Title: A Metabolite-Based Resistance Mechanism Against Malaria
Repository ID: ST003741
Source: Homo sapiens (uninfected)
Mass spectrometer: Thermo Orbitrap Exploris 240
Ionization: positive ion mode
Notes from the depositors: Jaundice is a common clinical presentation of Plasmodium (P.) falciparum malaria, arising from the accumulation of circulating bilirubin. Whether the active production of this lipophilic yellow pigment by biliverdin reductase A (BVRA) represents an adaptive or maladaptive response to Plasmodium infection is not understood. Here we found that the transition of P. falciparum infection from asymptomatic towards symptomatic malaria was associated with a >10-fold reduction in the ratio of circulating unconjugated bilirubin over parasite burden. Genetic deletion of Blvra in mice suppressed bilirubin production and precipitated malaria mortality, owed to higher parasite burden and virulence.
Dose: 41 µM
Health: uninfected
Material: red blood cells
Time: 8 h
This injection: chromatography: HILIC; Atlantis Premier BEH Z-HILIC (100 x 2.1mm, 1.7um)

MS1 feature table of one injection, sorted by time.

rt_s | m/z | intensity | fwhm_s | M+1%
872 | 757.5516 | 4.8e5 | 21 | -
872 | 850.5583 | 1.9e5 | 6 | -
872 | 795.3659 | 1.6e5 | 16 | -
872 | 894.1126 | 1.6e5 | 21 | -
872 | 795.9991 | 1.5e5 | 18 | -
872 | 843.9995 | 1.5e5 | 13 | -
872 | 896.8198 | 1.4e5 | 18 | -
872 | 894.5867 | 1.1e5 | 6 | -
872 | 758.3001 | 9.3e4 | 6 | -
872 | 887.5258 | 9.3e4 | 17 | -
872 | 847.8306 | 9.1e4 | 6 | -
872 | 760.0488 | 8.6e4 | 7 | -
873 | 889.8215 | 3.9e5 | 9 | -
873 | 840.6105 | 3.6e5 | 9 | -
873 | 759.4512 | 2.5e5 | 5 | -
873 | 805.5822 | 2.2e5 | 6 | -
873 | 891.8222 | 1.7e5 | 6 | -
873 | 850.3915 | 1.5e5 | 26 | -
873 | 892.8784 | 1.5e5 | 4 | -
873 | 840.0532 | 1.5e5 | 18 | -
873 | 886.4093 | 1.3e5 | 17 | -
873 | 794.2068 | 1.2e5 | 5 | -
873 | 838.6644 | 1.2e5 | 5 | -
873 | 846.5507 | 9.3e4 | 7 | -
873 | 890.4698 | 7.3e5 | 25 | -
873 | 891.1177 | 6.2e5 | 6 | -
873 | 799.2111 | 5.9e5 | 7 | 23
873 | 896.7037 | 3.2e5 | 4 | -
873 | 891.9390 | 2.7e5 | 6 | -
873 | 889.6459 | 2.7e5 | 6 | -
873 | 838.8878 | 2.5e5 | 6 | -
873 | 890.3508 | 2.3e5 | 6 | -
873 | 844.6622 | 2.0e5 | 18 | 56
873 | 839.4432 | 1.9e5 | 14 | -
873 | 839.6659 | 1.9e5 | 9 | -
873 | 890.2920 | 1.8e5 | 6 | -
873 | 799.8927 | 1.5e5 | 5 | -
873 | 794.1004 | 1.4e5 | 13 | -
873 | 798.3679 | 1.4e5 | 40 | -
873 | 842.9443 | 1.4e5 | 7 | -
873 | 837.6067 | 1.2e5 | 7 | -
873 | 723.2403 | 1.2e5 | 8 | -
873 | 688.4556 | 1.1e5 | 7 | -
873 | 887.1138 | 1.0e5 | 6 | -
873 | 795.4720 | 1.0e5 | 11 | -
873 | 892.6436 | 1.0e5 | 8 | -
873 | 840.8310 | 9.8e4 | 8 | -
873 | 848.0512 | 9.2e4 | 12 | -
873 | 894.4664 | 9.2e4 | 10 | -
873 | 895.4076 | 8.8e4 | 7 | -
873 | 98.9810 | 8.6e4 | 22 | -
873 | 93.5006 | 7.3e4 | 13 | -
873 | 352.2451 | 7.2e4 | 32 | -
874 | 841.7225 | 5.6e5 | 7 | -
874 | 840.3871 | 3.7e5 | 6 | -
874 | 893.1753 | 2.9e5 | 8 | -
874 | 721.2395 | 2.7e5 | 24 | -
874 | 721.3824 | 2.7e5 | 8 | -
874 | 838.8306 | 2.5e5 | 15 | -
874 | 896.5257 | 2.0e5 | 19 | -
874 | 841.9448 | 1.9e5 | 6 | 112
874 | 794.0502 | 1.8e5 | 5 | -
874 | 779.5174 | 1.8e5 | 26 | -
874 | 721.0961 | 1.6e5 | 32 | -
874 | 888.4098 | 1.6e5 | 10 | -
874 | 896.4092 | 1.6e5 | 13 | -
874 | 842.7769 | 1.4e5 | 23 | -
874 | 793.9975 | 1.4e5 | 13 | -
874 | 799.9439 | 1.4e5 | 9 | -
874 | 895.6410 | 1.3e5 | 14 | -
874 | 886.5854 | 1.3e5 | 8 | -
874 | 892.2923 | 1.2e5 | 14 | -
874 | 848.9970 | 1.1e5 | 6 | -
874 | 795.5783 | 9.2e4 | 4 | -
874 | 805.4737 | 8.2e4 | 12 | -
874 | 98.9744 | 7.2e4 | 6 | -
874 | 847.9421 | 7.0e4 | 8 | -
875 | 797.4221 | 5.3e5 | 8 | -
875 | 799.3691 | 4.2e5 | 19 | -
875 | 840.4987 | 4.1e5 | 6 | -
875 | 843.5549 | 3.4e5 | 23 | 95
875 | 799.1047 | 3.2e5 | 6 | -
875 | 805.6875 | 2.8e5 | 9 | -
875 | 840.7219 | 2.3e5 | 9 | -
875 | 857.5683 | 2.3e5 | 8 | -
875 | 759.2011 | 2.0e5 | 16 | -
875 | 858.3928 | 1.9e5 | 18 | -
875 | 839.5534 | 1.7e5 | 11 | -
875 | 793.9454 | 1.6e5 | 29 | -
875 | 794.6286 | 1.5e5 | 6 | -
875 | 799.8391 | 1.4e5 | 9 | -
875 | 756.4514 | 1.2e5 | 7 | -
875 | 793.8923 | 1.1e5 | 12 | -
875 | 758.5498 | 1.0e5 | 10 | -
875 | 888.6445 | 8.1e4 | 14 | -
876 | 796.8426 | 7.7e5 | 23 | -
876 | 757.4013 | 7.5e5 | 8 | -
876 | 721.3348 | 4.7e5 | 6 | -
876 | 799.3159 | 4.0e5 | 7 | 42
876 | 799.4218 | 3.3e5 | 15 | -
876 | 843.4427 | 3.1e5 | 19 | -
876 | 840.3318 | 3.0e5 | 17 | -
876 | 759.3510 | 2.7e5 | 7 | -
876 | 797.5271 | 2.5e5 | 8 | -
876 | 893.2938 | 2.5e5 | 8 | -
876 | 759.5510 | 2.1e5 | 7 | -
876 | 796.1055 | 1.9e5 | 17 | -
876 | 893.4695 | 1.6e5 | 42 | -
876 | 756.3995 | 1.4e5 | 16 | -
876 | 245.2331 | 1.4e5 | 16 | -
876 | 887.1733 | 1.3e5 | 12 | -
876 | 210.1095 | 1.2e5 | 44 | -
876 | 757.7517 | 1.2e5 | 6 | -
876 | 889.5285 | 1.2e5 | 8 | -
877 | 796.7364 | 2.1e5 | 10 | -
877 | 850.1125 | 1.4e5 | 17 | -
877 | 885.3496 | 1.3e5 | 12 | -
877 | 758.4499 | 1.3e5 | 9 | -
877 | 793.1571 | 1.0e5 | 9 | -
877 | 849.6066 | 9.0e4 | 9 | 93
880 | 796.2101 | 3.2e5 | 13 | -
880 | 893.2929 | 2.5e5 | 17 | -
880 | 799.5800 | 2.5e5 | 23 | -
880 | 841.8891 | 2.2e5 | 16 | -
880 | 892.0572 | 2.1e5 | 10 | -
880 | 799.0520 | 2.0e5 | 18 | -
880 | 890.0564 | 1.9e5 | 13 | -
880 | 805.7402 | 1.7e5 | 12 | -
880 | 839.7204 | 1.7e5 | 17 | -
880 | 756.5501 | 1.6e5 | 19 | -
880 | 844.2166 | 1.6e5 | 18 | -
880 | 840.1112 | 1.5e5 | 6 | -
880 | 801.2062 | 7.7e4 | 6 | -
881 | 890.4107 | 5.6e5 | 17 | -
881 | 184.9852 | 5.4e5 | 296 | -
881 | 799.3694 | 4.5e5 | 7 | -
881 | 891.1764 | 3.9e5 | 24 | -
881 | 797.4744 | 3.5e5 | 7 | -
881 | 843.8331 | 3.3e5 | 5 | 61
881 | 794.8407 | 2.7e5 | 12 | -
881 | 799.6323 | 2.3e5 | 6 | -
881 | 842.6097 | 2.1e5 | 7 | -
881 | 843.9430 | 1.8e5 | 5 | -
881 | 797.8945 | 1.6e5 | 19 | -
881 | 844.0522 | 1.6e5 | 9 | -
881 | 888.8801 | 1.5e5 | 8 | -
881 | 838.3301 | 1.5e5 | 10 | -
881 | 887.2916 | 1.4e5 | 21 | -
881 | 721.5256 | 1.4e5 | 8 | -
881 | 88.5562 | 9.5e4 | 25 | -
881 | 795.3136 | 7.2e4 | 11 | -
882 | 757.4010 | 7.4e5 | 6 | -
882 | 843.7217 | 4.1e5 | 5 | 45
882 | 840.5546 | 3.7e5 | 13 | -
882 | 841.7782 | 3.6e5 | 17 | 45
882 | 759.5013 | 3.2e5 | 6 | -
882 | 889.7040 | 2.9e5 | 16 | -
882 | 796.2626 | 2.8e5 | 6 | -
882 | 889.8808 | 2.6e5 | 10 | -
882 | 798.0525 | 2.2e5 | 15 | -
882 | 796.0517 | 2.2e5 | 5 | -
882 | 846.7190 | 2.1e5 | 33 | -
882 | 779.6995 | 1.8e5 | 5 | -
882 | 892.2344 | 1.6e5 | 17 | -
882 | 723.2878 | 1.4e5 | 5 | -
882 | 846.6080 | 1.4e5 | 16 | 124
882 | 893.8775 | 1.3e5 | 19 | -
882 | 842.9972 | 1.1e5 | 6 | 154
882 | 889.1162 | 1.0e5 | 15 | -
882 | 802.2085 | 8.4e4 | 8 | -
882 | 848.7733 | 8.0e4 | 6 | -
882 | 846.3842 | 7.0e4 | 10 | -
883 | 721.2874 | 5.0e5 | 6 | -
883 | 843.4420 | 2.9e5 | 7 | 116
883 | 759.2503 | 2.4e5 | 32 | -
883 | 800.0487 | 2.0e5 | 15 | -
883 | 840.1654 | 1.7e5 | 8 | -
883 | 798.1565 | 1.6e5 | 6 | -
883 | 813.1093 | 1.5e5 | 7 | -
883 | 837.8857 | 1.4e5 | 7 | 111
883 | 765.4036 | 1.2e5 | 6 | -
883 | 888.3504 | 1.0e5 | 10 | -
883 | 795.6319 | 9.7e4 | 8 | -
883 | 772.4040 | 6.8e4 | 7 | -
884 | 721.1915 | 3.4e5 | 5 | -
884 | 798.0002 | 3.1e5 | 6 | -
884 | 796.1576 | 2.9e5 | 12 | -
884 | 838.8868 | 2.6e5 | 6 | -
884 | 839.0527 | 2.5e5 | 6 | -
884 | 799.1585 | 2.4e5 | 7 | -
884 | 794.6820 | 2.4e5 | 4 | -
884 | 842.7213 | 2.2e5 | 12 | 59
884 | 723.3346 | 2.2e5 | 8 | -
884 | 840.7764 | 2.1e5 | 8 | -
884 | 723.3833 | 2.1e5 | 5 | -
884 | 798.2100 | 2.0e5 | 6 | -
884 | 798.9457 | 1.8e5 | 6 | -
884 | 759.1503 | 1.8e5 | 29 | -
884 | 779.6086 | 1.6e5 | 32 | -
884 | 887.2308 | 1.6e5 | 6 | -
884 | 797.7890 | 1.6e5 | 13 | -
884 | 794.1547 | 1.3e5 | 22 | -
884 | 813.1618 | 1.2e5 | 16 | -
884 | 891.4097 | 1.2e5 | 24 | -
884 | 723.0950 | 1.1e5 | 9 | -
884 | 839.2767 | 1.1e5 | 20 | -
884 | 794.2647 | 1.1e5 | 9 | -
884 | 756.6011 | 1.0e5 | 10 | -
884 | 756.7001 | 8.9e4 | 6 | -
884 | 886.2913 | 8.8e4 | 10 | -
884 | 251.1849 | 7.9e4 | 331 | -
884 | 779.8818 | 7.7e4 | 6 | -
884 | 836.3296 | 7.5e4 | 8 | -
884 | 368.2190 | 6.9e4 | 9 | -
884 | 757.1007 | 5.5e5 | 6 | 70
884 | 840.9999 | 5.3e5 | 7 | -
884 | 843.6107 | 5.0e5 | 16 | 38
884 | 840.4434 | 3.9e5 | 5 | -
884 | 799.4221 | 3.8e5 | 8 | -
884 | 799.2635 | 3.7e5 | 7 | 27
884 | 843.4984 | 3.5e5 | 16 | -
884 | 796.3163 | 3.5e5 | 6 | -
884 | 796.3680 | 3.5e5 | 16 | -
884 | 842.4437 | 3.2e5 | 8 | -
884 | 759.3512 | 3.2e5 | 6 | -
884 | 889.9395 | 3.1e5 | 8 | -
884 | 840.2214 | 2.7e5 | 13 | -
884 | 837.2172 | 2.5e5 | 7 | -
884 | 892.8788 | 2.2e5 | 8 | -
884 | 799.1049 | 2.1e5 | 7 | -
884 | 798.1048 | 2.1e5 | 14 | -
884 | 798.4213 | 1.9e5 | 17 | -
884 | 887.9378 | 1.9e5 | 15 | -
884 | 779.4260 | 1.9e5 | 6 | -
884 | 842.6656 | 1.8e5 | 6 | -
884 | 858.2252 | 1.7e5 | 8 | -
884 | 891.5268 | 1.6e5 | 10 | -
884 | 889.5279 | 1.2e5 | 5 | -
884 | 802.4706 | 9.0e4 | 15 | -
884 | 850.0538 | 8.0e4 | 11 | -
885 | 799.4741 | 4.2e5 | 9 | -
885 | 759.4513 | 4.0e5 | 7 | -
885 | 888.2322 | 2.3e5 | 9 | -
885 | 893.4111 | 2.1e5 | 17 | -
885 | 888.9386 | 2.0e5 | 7 | -
885 | 887.4670 | 1.8e5 | 11 | -
885 | 847.1656 | 1.4e5 | 6 | -
885 | 797.6841 | 1.4e5 | 11 | -
885 | 888.7630 | 1.3e5 | 14 | -
885 | 836.2180 | 1.3e5 | 10 | -
885 | 889.4683 | 1.3e5 | 14 | -
885 | 889.0567 | 1.3e5 | 6 | -
885 | 796.5790 | 1.1e5 | 8 | -
885 | 846.1636 | 1.1e5 | 7 | -
885 | 93.4636 | 9.9e4 | 42 | -
885 | 757.8511 | 9.9e4 | 11 | -
885 | 88.5796 | 8.2e4 | 16 | -
888 | 799.9973 | 1.6e5 | 14 | -
888 | 802.4177 | 1.5e5 | 14 | -
888 | 805.7936 | 1.2e5 | 11 | -
888 | 758.1506 | 1.1e5 | 9 | -
888 | 896.8190 | 1.1e5 | 7 | -
888 | 449.0763 | 1.0e5 | 6 | -
888 | 837.7203 | 8.9e4 | 10 | -
889 | 427.0944 | 5.5e5 | 8 | 14
889 | 431.1015 | 5.0e5 | 8 | -
889 | 840.3886 | 3.7e5 | 5 | -
889 | 850.4482 | 2.0e5 | 6 | -
889 | 843.9448 | 1.8e5 | 10 | -
889 | 850.3921 | 1.8e5 | 13 | -
889 | 896.2894 | 1.7e5 | 17 | -
889 | 799.7867 | 1.3e5 | 9 | -
889 | 794.5257 | 1.2e5 | 6 | -
889 | 799.6841 | 1.2e5 | 15 | -
889 | 793.2077 | 1.1e5 | 6 | -
889 | 756.4991 | 1.0e5 | 10 | -
889 | 888.5855 | 9.3e4 | 14 | -
889 | 890.1739 | 8.9e4 | 7 | -
890 | 891.2354 | 3.0e5 | 15 | -
890 | 892.9974 | 2.2e5 | 5 | -
890 | 888.1724 | 1.6e5 | 12 | -
890 | 797.8937 | 1.5e5 | 6 | 51
890 | 813.0561 | 1.5e5 | 8 | -
890 | 723.2398 | 1.3e5 | 6 | -
890 | 850.5560 | 1.2e5 | 6 | -
890 | 850.5030 | 1.2e5 | 24 | -
890 | 794.7360 | 1.2e5 | 10 | -
890 | 800.3130 | 9.6e4 | 8 | -
890 | 137.0455 | 7.9e4 | 31 | -
890 | 212.0427 | 7.4e4 | 26 | -
890 | 157.1332 | 7.2e4 | 49 | -
891 | 799.1045 | 3.0e5 | 6 | -
891 | 838.7774 | 2.5e5 | 9 | -
891 | 838.0526 | 1.9e5 | 12 | -
891 | 842.6093 | 1.7e5 | 17 | -
891 | 756.9504 | 1.6e5 | 5 | -
891 | 795.9470 | 1.4e5 | 9 | -
891 | 839.6655 | 1.2e5 | 10 | -
891 | 757.8992 | 9.2e4 | 6 | -
891 | 849.2212 | 9.1e4 | 6 | -
891 | 837.8286 | 8.9e4 | 9 | -
891 | 760.2473 | 7.8e4 | 10 | -
892 | 843.6662 | 4.4e5 | 7 | -
892 | 721.1444 | 2.9e5 | 8 | -
892 | 797.4747 | 2.6e5 | 10 | 40
892 | 797.5801 | 1.9e5 | 17 | -
892 | 844.7200 | 1.4e5 | 5 | 68
892 | 839.3879 | 1.4e5 | 6 | -
892 | 795.1041 | 1.3e5 | 11 | -
892 | 838.6091 | 1.2e5 | 18 | -
892 | 889.1148 | 1.2e5 | 7 | -
892 | 844.0513 | 1.1e5 | 5 | -
892 | 840.1098 | 9.9e4 | 11 | -
892 | 779.3350 | 9.4e4 | 7 | -
892 | 896.2305 | 9.2e4 | 12 | -
893 | 885.5764 | 1.1e5 | 15 | -
893 | 754.9988 | 9.9e4 | 19 | -
893 | 858.1144 | 9.8e4 | 6 | -
893 | 837.8859 | 8.7e4 | 17 | -
893 | 858.2820 | 7.2e4 | 14 | -
894 | 721.3827 | 3.8e5 | 8 | -
894 | 843.8884 | 1.9e5 | 20 | -
894 | 842.9455 | 1.3e5 | 6 | -
894 | 805.8447 | 1.1e5 | 6 | -
894 | 688.5017 | 1.0e5 | 7 | -
894 | 793.8927 | 1.0e5 | 9 | -
894 | 889.2333 | 1.0e5 | 14 | -
894 | 805.4768 | 9.7e4 | 8 | -
894 | 847.9922 | 9.1e4 | 8 | -
894 | 839.7235 | 8.9e4 | 9 | -
894 | 758.0000 | 8.8e4 | 7 | -
894 | 813.1087 | 8.3e4 | 6 | -
894 | 885.6345 | 8.1e4 | 7 | -
894 | 845.5518 | 7.0e4 | 16 | -
895 | 797.6330 | 1.4e5 | 13 | -
895 | 887.9977 | 1.1e5 | 8 | -
895 | 887.5839 | 1.0e5 | 14 | -
895 | 759.0988 | 9.5e4 | 9 | -
895 | 894.2311 | 9.4e4 | 16 | -
895 | 837.6091 | 8.5e4 | 7 | -
895 | 840.8858 | 8.0e4 | 6 | -
896 | 844.4956 | 2.0e5 | 27 | -
896 | 795.9997 | 1.2e5 | 20 | -
896 | 759.8960 | 8.3e4 | 13 | -
896 | 893.9952 | 2.6e5 | 6 | -
896 | 794.9992 | 1.2e5 | 5 | -
896 | 842.8874 | 9.4e4 | 13 | -
896 | 892.5845 | 7.3e4 | 7 | -
897 | 896.3482 | 1.2e5 | 13 | -
897 | 858.3377 | 8.7e4 | 6 | -
898 | 757.7016 | 1.4e5 | 14 | -
898 | 889.5278 | 1.3e5 | 7 | -
898 | 759.2013 | 1.2e5 | 12 | -
898 | 892.4727 | 1.1e5 | 8 | -
898 | 886.4666 | 7.4e4 | 14 | -
898 | 843.1099 | 7.4e4 | 6 | -
899 | 840.7774 | 9.7e4 | 9 | -
899 | 796.5785 | 8.5e4 | 13 | -
899 | 723.4780 | 7.6e4 | 14 | -
900 | 794.0513 | 1.2e5 | 16 | -
900 | 839.4980 | 1.1e5 | 6 | -
900 | 842.7775 | 1.1e5 | 14 | -
900 | 793.4177 | 1.0e5 | 11 | -
900 | 846.5513 | 1.0e5 | 8 | -
900 | 892.5279 | 9.9e4 | 13 | -
900 | 839.5535 | 8.9e4 | 13 | -
900 | 797.7897 | 8.9e4 | 17 | -
900 | 843.2190 | 7.9e4 | 6 | -
900 | 793.8399 | 7.5e4 | 6 | -
901 | 799.9434 | 1.7e5 | 19 | -
901 | 802.1024 | 1.5e5 | 7 | -
901 | 688.5930 | 1.4e5 | 7 | -
901 | 795.5240 | 7.8e4 | 23 | -
902 | 794.8926 | 1.3e5 | 10 | -
902 | 793.9475 | 1.0e5 | 7 | -
902 | 794.1558 | 9.9e4 | 11 | -
902 | 756.9506 | 7.7e4 | 6 | -
902 | 779.7910 | 6.8e4 | 12 | -
903 | 723.2880 | 1.3e5 | 13 | -
903 | 896.6432 | 1.2e5 | 7 | -
903 | 894.4668 | 1.1e5 | 6 | -
904 | 303.8832 | 3.5e5 | 21 | -
904 | 840.2202 | 1.9e5 | 14 | -
904 | 793.1026 | 8.8e4 | 6 | -
904 | 896.8191 | 8.7e4 | 11 | -
904 | 798.9982 | 8.0e4 | 7 | -
904 | 839.7219 | 7.1e4 | 10 | -
905 | 494.8109 | 3.1e5 | 19 | -
905 | 844.1609 | 1.6e5 | 14 | -
905 | 158.9610 | 1.6e5 | 24 | -
905 | 793.9982 | 1.1e5 | 8 | -
905 | 813.1091 | 1.1e5 | 8 | -
905 | 886.6427 | 8.6e4 | 13 | -
906 | 893.7585 | 1.8e5 | 9 | -
906 | 813.1622 | 1.0e5 | 10 | -
906 | 896.2893 | 9.7e4 | 6 | -
906 | 723.3827 | 8.3e4 | 11 | -
907 | 893.8176 | 2.1e5 | 17 | -
907 | 893.7000 | 1.5e5 | 9 | -
907 | 839.9967 | 9.3e4 | 8 | -
